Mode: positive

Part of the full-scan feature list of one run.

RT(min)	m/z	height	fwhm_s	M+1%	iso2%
17.12	658.618	6.3e1	6	-	-
17.12	577.544	5.2e1	8	-	-
17.12	697.647	4.0e1	4	-	-
17.12	575.520	3.9e1	5	-	-
17.12	572.521	3.5e1	6	-	-
17.12	701.645	3.2e1	6	-	-
17.12	146.983	2.8e1	7	-	-
17.12	524.511	5.5e1	6	44	-
17.12	534.496	4.9e1	13	-	-
17.12	561.510	4.4e1	12	-	-
17.12	598.524	3.2e1	13	-	-
17.12	735.719	3.2e1	7	-	-
17.12	544.481	3.1e1	7	-	-
17.12	541.544	3.0e1	15	-	-
17.12	744.506	2.8e1	4	-	-
17.12	686.196	2.8e1	4	-	-
17.12	509.471	1.7e1	4	-	-
17.13	627.560	3.7e1	10	-	-
17.13	859.606	3.6e1	10	-	-
17.13	531.383	3.1e1	5	-	-
17.13	727.675	2.5e1	5	-	-
17.13	259.146	1.7e1	6	-	-
17.14	565.538	5.6e1	3	-	-
17.14	651.653	5.2e1	9	-	-
17.14	684.208	4.9e1	7	-	-
17.14	699.644	3.1e1	5	-	-
17.14	599.620	2.7e1	5	-	-
17.14	170.096	1.7e1	5	-	-
17.15	702.682	6.1e1	7	-	-
17.15	273.166	5.3e1	25	-	-
17.15	718.696	5.3e1	4	-	-
17.15	551.530	4.8e1	8	-	-
17.15	549.511	4.5e1	9	-	-
17.15	684.201	4.1e1	7	-	-
17.15	523.492	4.1e1	3	-	-
17.15	508.477	3.9e1	5	-	-
17.15	715.678	3.3e1	7	-	-
17.15	671.607	3.3e1	5	-	-
17.15	557.469	1.8e1	3	-	-
17.15	465.392	1.7e1	4	-	-
17.15	531.468	1.5e1	5	-	-
17.16	643.582	4.8e1	10	-	-
17.16	675.654	4.4e1	9	-	-
17.16	520.487	3.6e1	3	-	-
17.16	726.681	3.5e1	7	-	-
17.16	215.122	3.3e1	11	-	-
17.16	689.174	2.0e1	4	-	-
17.16	393.297	1.6e1	3	-	-
17.17	537.510	4.3e1	13	-	-
17.17	708.713	4.2e1	5	-	-
17.17	732.742	3.7e1	3	-	-
17.17	661.634	5.8e1	8	-	-
17.17	657.603	5.7e1	2	-	-
17.17	617.571	5.5e1	9	-	-
17.17	577.537	5.3e1	4	-	-
17.17	659.617	5.3e1	8	-	-
17.17	615.558	4.9e1	15	-	-
17.17	146.980	3.4e1	3	-	-
17.17	525.512	3.0e1	4	-	-
17.17	619.445	3.0e1	6	-	-
17.17	685.210	2.4e1	3	-	-
17.17	530.840	2.0e1	5	-	-
17.17	124.087	1.4e1	3	-	-
17.18	720.705	6.0e1	16	-	-
17.18	548.510	5.8e1	13	-	-
17.18	583.596	5.1e1	10	-	-
17.18	716.682	4.7e1	4	-	-
17.18	655.592	4.2e1	15	-	-
17.18	683.621	3.9e1	9	-	-
17.18	744.738	3.7e1	9	-	-
17.18	556.579	3.4e1	3	-	-
17.18	641.570	3.4e1	4	-	-
17.18	639.564	2.9e1	6	-	-
17.18	527.536	2.7e1	14	-	-
17.19	420.324	6.0e1	9	-	-
17.19	522.499	5.4e1	27	-	-
17.19	600.545	5.1e1	9	-	-
17.19	691.682	4.6e1	10	-	-
17.19	542.548	3.3e1	4	-	-
17.19	626.658	3.1e1	6	-	-
17.19	537.909	2.9e1	6	-	-
17.19	566.882	2.8e1	7	-	-
17.19	731.726	2.3e1	6	-	-
17.19	625.516	1.9e1	4	-	-
17.20	642.586	5.9e1	15	-	-
17.20	510.496	5.4e1	13	-	-
17.20	689.654	5.0e1	5	-	-
17.20	629.560	4.3e1	7	-	-
17.20	523.506	3.2e1	4	-	-
17.20	506.466	3.0e1	7	-	-
17.20	627.553	3.0e1	9	-	-
17.20	684.220	2.7e1	5	-	-
17.20	802.788	2.4e1	5	-	-
17.20	634.882	2.3e1	9	-	-
17.20	569.851	1.7e1	8	-	-
17.20	698.212	1.7e1	4	-	-
17.20	786.760	1.6e1	5	-	-
17.20	880.797	1.5e1	6	-	-
17.21	714.667	4.9e1	5	-	-
17.21	684.640	4.8e1	4	-	-
17.21	640.576	4.7e1	6	-	-
17.21	521.487	2.7e1	6	-	-
17.22	766.733	3.5e1	11	-	-
17.22	229.138	3.0e1	6	-	-
17.22	796.710	2.2e1	3	-	-
17.22	365.884	2.1e1	4	-	-
17.22	500.518	1.7e1	3	-	-
17.23	586.525	5.0e1	13	-	-
17.23	577.545	5.0e1	4	-	-
17.23	701.666	3.9e1	4	-	-
17.23	697.640	3.4e1	6	-	-
17.23	186.150	2.1e1	9	-	-
17.23	718.702	6.1e1	6	-	-
17.23	614.557	5.3e1	12	-	-
17.23	708.670	5.0e1	3	-	-
17.23	422.349	4.1e1	6	-	-
17.23	545.469	3.6e1	4	-	-
17.23	506.455	2.9e1	5	-	-
17.23	726.692	2.8e1	6	-	-
17.24	129.987	5.6e1	24	-	-
17.24	520.477	4.1e1	8	-	-
17.24	547.489	3.5e1	8	-	-
17.24	585.507	3.2e1	9	-	-
17.24	758.723	2.9e1	5	-	-
17.24	739.696	2.2e1	4	-	-
17.24	495.467	2.0e1	6	-	-
17.24	499.501	1.5e1	4	-	-
17.25	700.664	5.1e1	5	-	-
17.25	526.529	5.1e1	15	-	-
17.25	597.608	4.6e1	11	-	-
17.25	625.643	4.4e1	8	-	-
17.25	752.707	2.8e1	7	-	-
17.25	393.297	1.9e1	5	-	-
17.25	124.088	1.2e1	5	-	-
17.26	706.702	6.2e1	3	-	-
17.26	670.624	5.7e1	8	-	-
17.26	565.546	5.4e1	5	-	-
17.26	539.529	5.1e1	12	-	-
17.26	612.623	4.7e1	5	-	-
17.26	570.583	4.2e1	6	-	-
17.26	537.916	2.7e1	10	-	-
17.26	535.495	2.7e1	3	-	-
17.26	464.389	2.5e1	6	-	-
17.27	362.926	5.3e1	18	-	-
17.27	273.169	4.7e1	5	-	-
17.27	685.625	4.3e1	11	-	-
17.27	556.569	3.5e1	7	-	-
17.27	575.408	3.5e1	8	-	-
17.27	146.980	3.1e1	6	-	-
17.27	494.460	2.9e1	3	-	-
17.27	607.432	2.2e1	4	-	-
17.27	805.746	1.5e1	4	-	-
17.28	663.657	4.2e1	2	-	-
17.28	742.702	3.8e1	4	-	-
17.28	304.969	3.5e1	13	-	-
17.28	498.894	3.2e1	13	-	-
17.28	555.567	2.9e1	4	-	-
17.28	492.448	2.4e1	6	-	-
17.28	519.463	1.9e1	4	-	-
17.28	338.339	6.1e1	15	-	-
17.28	775.535	5.7e1	5	-	-
17.28	671.612	4.2e1	8	-	-
17.28	630.752	1.5e1	5	-	-
17.29	621.614	5.9e1	6	-	-
17.29	399.312	5.2e1	3	-	-
17.29	565.553	4.6e1	4	-	-
17.29	487.359	4.5e1	18	-	-
17.29	726.671	4.4e1	3	-	-
17.29	355.282	3.8e1	13	-	-
17.29	533.472	3.2e1	4	-	-
17.29	750.729	3.2e1	4	-	-
17.29	518.464	2.6e1	7	-	-
17.29	462.847	1.5e1	5	-	-
17.30	534.493	5.3e1	8	-	-
17.30	560.515	5.1e1	4	-	-
17.30	700.539	3.9e1	3	-	-
17.30	613.543	3.6e1	6	-	-
17.30	570.477	3.2e1	3	-	-
17.30	727.665	3.1e1	4	-	-
17.30	619.436	2.9e1	2	-	-
17.30	541.556	2.7e1	9	-	-
17.31	553.549	5.1e1	22	-	-
17.31	728.698	4.4e1	8	-	-
17.31	655.583	4.3e1	3	-	-
17.31	575.524	4.2e1	8	-	-
17.31	587.526	3.9e1	23	-	-
17.31	705.702	3.8e1	4	-	-
17.31	401.939	3.4e1	5	-	-
17.31	521.491	2.7e1	5	-	-
17.32	430.912	6.0e1	26	-	-
17.32	663.649	5.6e1	4	-	-
17.32	570.594	4.0e1	6	-	-
17.32	726.684	3.6e1	11	-	-
17.32	939.593	3.3e1	8	-	-
17.32	687.518	3.1e1	9	-	-
17.32	506.473	2.7e1	6	-	-
17.32	745.736	2.4e1	4	-	-
17.32	780.720	2.3e1	8	-	-
17.32	103.959	1.8e1	6	-	-
17.32	559.385	1.2e1	4	-	-
17.33	653.665	3.6e1	5	-	-
17.33	747.749	2.6e1	4	-	-
17.33	511.504	2.6e1	6	-	-
17.33	514.532	2.3e1	14	-	-
17.33	527.517	2.2e1	4	-	-
17.33	391.278	1.6e1	9	-	-
17.33	682.637	5.6e1	10	-	-
17.33	589.542	5.3e1	10	-	-
17.33	542.562	3.9e1	7	-	-
17.33	401.930	3.0e1	7	-	-
17.33	427.296	2.5e1	5	-	-
17.33	537.909	2.1e1	4	-	-
17.34	579.561	6.0e1	6	-	-
17.34	567.560	5.4e1	19	-	-
17.34	657.597	5.0e1	11	-	-
17.34	600.549	4.9e1	9	-	-
17.34	551.531	4.9e1	17	-	-
17.34	641.571	4.3e1	11	-	-
17.34	572.517	4.2e1	6	-	-
17.34	469.919	3.9e1	9	-	-
17.34	509.477	2.9e1	5	-	-
17.34	433.331	2.4e1	8	-	-
17.34	484.485	2.0e1	6	-	-
17.34	526.422	1.6e1	4	-	-
17.34	414.270	1.5e1	11	-	-
17.34	500.509	1.4e1	4	-	-
17.34	637.413	1.4e1	5	-	-
17.34	259.147	1.2e1	6	-	-
17.35	681.642	5.0e1	4	-	-
17.35	687.643	4.0e1	6	-	-
17.35	514.516	3.3e1	4	-	-
17.35	494.456	2.5e1	5	-	-
17.35	754.702	2.5e1	4	-	-
17.36	661.629	6.2e1	26	-	-
17.36	614.549	5.2e1	8	-	-
17.36	611.622	4.3e1	8	-	-
17.36	689.668	4.0e1	3	-	-
17.36	102.126	3.7e1	12	-	-
17.36	711.658	3.5e1	6	-	-
17.36	766.718	2.9e1	10	-	-
17.36	605.908	2.5e1	8	-	-
17.36	507.469	2.1e1	9	-	-
17.37	586.523	5.0e1	8	-	-
17.37	627.555	3.6e1	7	-	-
17.37	547.496	3.5e1	7	-	-
17.37	304.971	3.2e1	22	-	-
17.37	529.435	2.5e1	5	-	-
17.37	519.455	2.2e1	4	-	-
17.37	497.499	1.3e1	4	-	-
17.38	720.690	6.2e1	6	-	-
17.38	659.614	6.0e1	19	-	-
17.38	563.526	5.9e1	33	-	-
17.38	534.489	4.8e1	7	-	-
17.38	561.505	4.1e1	9	-	-
17.38	546.502	3.9e1	4	-	-
17.38	455.310	3.5e1	13	-	-
17.38	585.519	3.0e1	4	-	-
17.38	147.935	1.6e1	5	-	-
17.39	710.661	5.3e1	7	-	-
17.39	718.717	4.1e1	4	-	-
17.39	558.497	3.8e1	8	-	-
17.39	530.454	1.4e1	6	-	-
17.39	645.594	6.1e1	10	-	-
17.39	651.651	5.5e1	7	-	-
17.39	510.497	5.0e1	19	-	-
17.39	673.638	5.0e1	3	-	-
17.39	712.672	4.5e1	19	-	-
17.39	512.510	4.1e1	11	-	-
17.39	537.514	3.7e1	9	-	-
17.39	728.685	3.7e1	7	-	-
17.39	506.466	3.6e1	9	-	-
17.39	304.978	3.2e1	7	-	-
17.39	523.490	3.1e1	6	-	-
17.39	146.982	3.0e1	15	-	-
17.39	959.581	2.4e1	7	-	-
17.40	601.535	5.3e1	19	-	-
17.40	413.271	4.7e1	7	-	-
17.40	714.681	4.4e1	6	-	-
17.40	599.520	4.3e1	7	-	-
17.40	561.514	3.7e1	10	-	-
17.40	496.489	2.5e1	4	-	-
17.40	427.296	2.5e1	3	-	-
17.40	102.090	2.4e1	23	-	-
17.40	480.442	2.1e1	6	-	-
17.40	505.430	2.0e1	8	-	-
17.40	530.833	1.7e1	5	-	-
17.41	685.639	4.2e1	8	-	-
17.41	532.481	3.0e1	4	-	-
17.41	768.725	2.9e1	9	-	-
17.42	642.589	5.2e1	3	-	-
17.42	643.582	5.0e1	17	-	-
17.42	539.522	4.2e1	8	-	-
17.42	712.659	3.7e1	4	-	-
17.42	598.514	3.3e1	5	-	-
17.42	681.699	3.3e1	4	-	-
17.42	487.362	3.1e1	4	-	-
17.43	686.653	4.3e1	9	-	-
17.43	725.404	3.9e1	4	-	-
17.43	611.631	3.6e1	5	-	-
17.43	820.600	2.9e1	3	-	-
17.43	700.517	2.8e1	5	-	-
17.43	482.467	2.5e1	3	-	-
17.43	786.717	2.0e1	5	-	-
17.43	124.086	1.5e1	6	-	-
17.43	486.503	1.2e1	7	-	-
17.44	591.559	5.8e1	17	-	-
17.44	738.698	4.8e1	5	-	-
17.44	748.440	4.0e1	3	-	-
17.44	933.481	3.9e1	3	-	-
17.44	687.643	3.9e1	5	-	-
17.44	1222.760	3.4e1	2	-	-
17.44	585.504	2.7e1	5	-	-
17.44	584.500	2.5e1	4	-	-
17.44	504.451	2.1e1	7	-	-
17.44	553.540	4.6e1	16	-	-
17.44	733.436	4.5e1	2	-	-
17.44	707.407	4.1e1	4	-	-
17.44	805.463	3.4e1	4	-	-
17.44	796.755	2.6e1	9	-	-
17.44	494.476	2.2e1	5	-	-
17.44	170.096	1.7e1	3	-	-
17.45	679.678	5.6e1	4	-	-
17.45	524.509	5.4e1	20	-	-
17.45	700.657	5.4e1	4	-	-
17.45	534.500	5.3e1	15	-	-
17.45	535.493	4.4e1	12	-	-
17.45	273.169	4.4e1	10	-	-
17.45	537.516	4.2e1	7	-	-
17.45	508.481	4.0e1	5	-	-
17.45	699.639	3.2e1	9	-	-
17.45	611.523	2.9e1	5	-	-
17.45	645.496	2.2e1	4	-	-
17.46	526.532	5.9e1	9	-	-
17.46	579.562	5.7e1	4	-	-
17.46	229.138	3.1e1	8	-	-
17.46	782.729	2.4e1	7	-	-
17.47	720.705	5.7e1	2	-	-
17.47	683.624	4.4e1	7	-	-
17.47	750.735	3.7e1	5	-	-
17.47	772.737	2.7e1	6	-	-
17.47	509.486	2.2e1	4	-	-
17.47	112.084	1.2e1	4	-	-
17.48	600.538	4.6e1	10	-	-
17.48	598.616	4.2e1	11	-	-
17.48	627.552	4.2e1	6	-	-
17.48	498.498	3.3e1	23	-	-
17.49	549.511	3.6e1	5	-	-
17.49	525.516	3.3e1	17	-	-
17.49	528.540	3.2e1	12	-	-
17.49	558.493	3.1e1	3	-	-
17.49	640.679	2.9e1	5	-	-
17.49	639.668	2.9e1	4	-	-
17.49	518.457	2.7e1	8	-	-
17.49	768.710	2.7e1	4	-	-
17.49	886.628	2.2e1	7	-	-
17.49	511.492	1.9e1	4	-	-
17.50	615.550	5.7e1	9	-	-
17.50	560.511	5.3e1	19	-	-
17.50	625.632	4.3e1	5	-	-
17.50	512.514	4.1e1	19	-	-
17.50	686.519	3.1e1	2	-	-
17.50	419.322	2.9e1	4	-	-
17.50	559.493	2.7e1	5	-	-
17.50	443.325	2.1e1	4	-	-
17.50	491.429	1.5e1	3	-	-
17.50	637.637	6.2e1	15	-	-
17.50	574.529	5.7e1	24	-	-
17.50	565.543	5.4e1	15	-	-
17.50	601.534	4.9e1	8	-	-
17.50	689.655	4.7e1	10	-	-
17.50	587.533	4.1e1	5	-	-
17.50	542.558	3.5e1	12	-	-
17.50	605.894	2.2e1	3	-	-
17.50	497.491	2.0e1	5	-	-
17.50	1222.735	2.0e1	3	-	-
17.50	503.424	1.8e1	6	-	-
17.50	959.556	1.5e1	7	-	-
17.51	706.705	5.7e1	4	-	-
17.51	710.669	5.0e1	10	-	-
17.51	677.649	4.9e1	7	-	-
17.51	740.693	3.7e1	6	-	-
17.51	634.881	3.7e1	6	-	-
17.52	645.608	5.8e1	4	-	-
17.52	589.545	5.0e1	11	-	-
17.52	684.623	4.9e1	11	-	-
17.52	555.568	3.4e1	8	-	-
17.52	521.482	3.4e1	5	-	-
17.52	530.458	2.5e1	7	-	-
17.52	421.325	2.2e1	7	-	-
17.53	469.927	4.6e1	7	-	-
17.53	669.606	4.1e1	5	-	-
17.53	698.661	4.0e1	5	-	-
17.53	549.502	3.8e1	2	-	-
17.53	557.469	3.0e1	9	-	-
17.53	571.482	2.8e1	6	-	-
17.53	518.470	2.2e1	3	-	-
17.53	569.839	1.4e1	5	-	-
17.53	491.441	1.3e1	4	-	-
17.54	575.517	4.8e1	4	-	-
17.54	615.560	4.5e1	3	-	-
